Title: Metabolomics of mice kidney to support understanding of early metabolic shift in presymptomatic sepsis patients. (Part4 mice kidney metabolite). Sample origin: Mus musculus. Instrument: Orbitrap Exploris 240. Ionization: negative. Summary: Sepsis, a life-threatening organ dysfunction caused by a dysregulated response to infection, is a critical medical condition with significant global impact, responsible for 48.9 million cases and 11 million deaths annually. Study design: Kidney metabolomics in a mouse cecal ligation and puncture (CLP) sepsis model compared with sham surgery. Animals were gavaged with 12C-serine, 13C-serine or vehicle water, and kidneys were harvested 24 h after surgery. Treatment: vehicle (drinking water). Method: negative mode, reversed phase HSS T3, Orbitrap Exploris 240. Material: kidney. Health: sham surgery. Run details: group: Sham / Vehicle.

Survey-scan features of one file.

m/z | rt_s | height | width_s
363.120 | 392 | 1.5e5 | 3
843.911 | 392 | 1.5e5 | 3
390.170 | 392 | 1.5e5 | 3
816.426 | 392 | 1.4e5 | 3
400.031 | 392 | 1.2e5 | 3
465.200 | 392 | 1.2e5 | 3
353.036 | 392 | 1.2e5 | 3
399.115 | 392 | 1.1e5 | 3
448.241 | 392 | 1.0e5 | 6
389.013 | 392 | 9.8e4 | 3
388.005 | 392 | 9.7e4 | 3
392.219 | 392 | 9.1e4 | 3
365.065 | 392 | 9.1e4 | 3
443.252 | 392 | 7.8e4 | 3
671.342 | 392 | 7.1e4 | 3
431.052 | 392 | 7.0e4 | 3
478.181 | 392 | 6.5e4 | 4
489.236 | 393 | 5.0e5 | 3
188.093 | 393 | 4.9e5 | 3
295.112 | 393 | 2.9e5 | 3
598.235 | 393 | 2.8e5 | 3
520.218 | 393 | 2.2e5 | 3
482.262 | 393 | 2.0e5 | 3
137.024 | 393 | 2.0e5 | 3
547.237 | 393 | 1.4e5 | 3
484.241 | 393 | 1.1e5 | 3
865.910 | 393 | 9.5e4 | 3
634.811 | 393 | 5.2e5 | 3
319.140 | 393 | 3.9e5 | 3
403.200 | 393 | 1.0e5 | 5
577.247 | 393 | 7.2e4 | 5
401.240 | 394 | 2.6e5 | 3
953.521 | 394 | 1.5e5 | 3
457.192 | 394 | 1.4e5 | 3
515.234 | 394 | 1.0e5 | 4
373.188 | 394 | 9.8e4 | 3
366.180 | 395 | 2.4e5 | 3
432.192 | 395 | 2.4e5 | 3
884.906 | 395 | 1.1e5 | 3
663.810 | 395 | 1.1e5 | 3
389.186 | 395 | 7.6e4 | 4
465.235 | 395 | 7.2e4 | 3
574.383 | 395 | 4.3e5 | 3
692.399 | 395 | 2.3e5 | 3
599.197 | 395 | 1.7e5 | 3
546.330 | 395 | 1.6e5 | 3
422.194 | 395 | 1.5e5 | 3
661.415 | 395 | 9.3e4 | 3
629.425 | 395 | 6.4e4 | 3
375.171 | 396 | 4.3e5 | 3
378.065 | 396 | 3.6e5 | 3
586.268 | 396 | 3.1e5 | 3
357.164 | 396 | 2.8e5 | 3
343.096 | 396 | 2.6e5 | 3
571.314 | 396 | 2.4e5 | 3
787.348 | 396 | 2.3e5 | 3
311.159 | 396 | 2.1e5 | 3
800.804 | 396 | 1.3e5 | 3
384.099 | 396 | 1.2e5 | 3
380.062 | 396 | 1.1e5 | 3
333.067 | 396 | 1.1e5 | 3
279.148 | 396 | 1.0e5 | 3
345.096 | 396 | 9.1e4 | 3
368.036 | 396 | 9.0e4 | 3
386.099 | 396 | 8.1e4 | 3
336.170 | 396 | 7.4e4 | 5
379.146 | 396 | 7.2e4 | 3
344.219 | 397 | 4.0e5 | 3
445.230 | 397 | 3.8e5 | 3
743.359 | 397 | 3.6e5 | 3
456.295 | 397 | 3.4e5 | 3
846.752 | 397 | 3.2e5 | 3
547.768 | 397 | 2.5e5 | 3
530.356 | 397 | 2.5e5 | 3
415.220 | 397 | 2.3e5 | 3
382.193 | 397 | 2.3e5 | 3
414.186 | 397 | 1.9e5 | 3
711.355 | 397 | 1.8e5 | 3
937.124 | 397 | 1.6e5 | 3
413.204 | 397 | 1.3e5 | 3
575.305 | 397 | 1.2e5 | 3
334.177 | 397 | 1.1e5 | 4
631.405 | 397 | 1.1e5 | 3
766.346 | 397 | 1.1e5 | 3
500.273 | 397 | 8.9e4 | 3
645.420 | 397 | 8.9e4 | 3
406.198 | 397 | 8.4e4 | 6
449.206 | 397 | 7.8e4 | 4
725.316 | 397 | 3.8e5 | 3
485.259 | 397 | 3.3e5 | 3
530.187 | 397 | 2.4e5 | 3
392.183 | 397 | 2.3e5 | 3
615.409 | 397 | 1.8e5 | 3
444.226 | 397 | 1.7e5 | 3
407.243 | 397 | 1.7e5 | 3
479.189 | 397 | 1.4e5 | 3
400.170 | 397 | 1.1e5 | 3
434.262 | 397 | 9.3e4 | 3
513.267 | 397 | 9.1e4 | 3
366.146 | 397 | 9.0e4 | 5
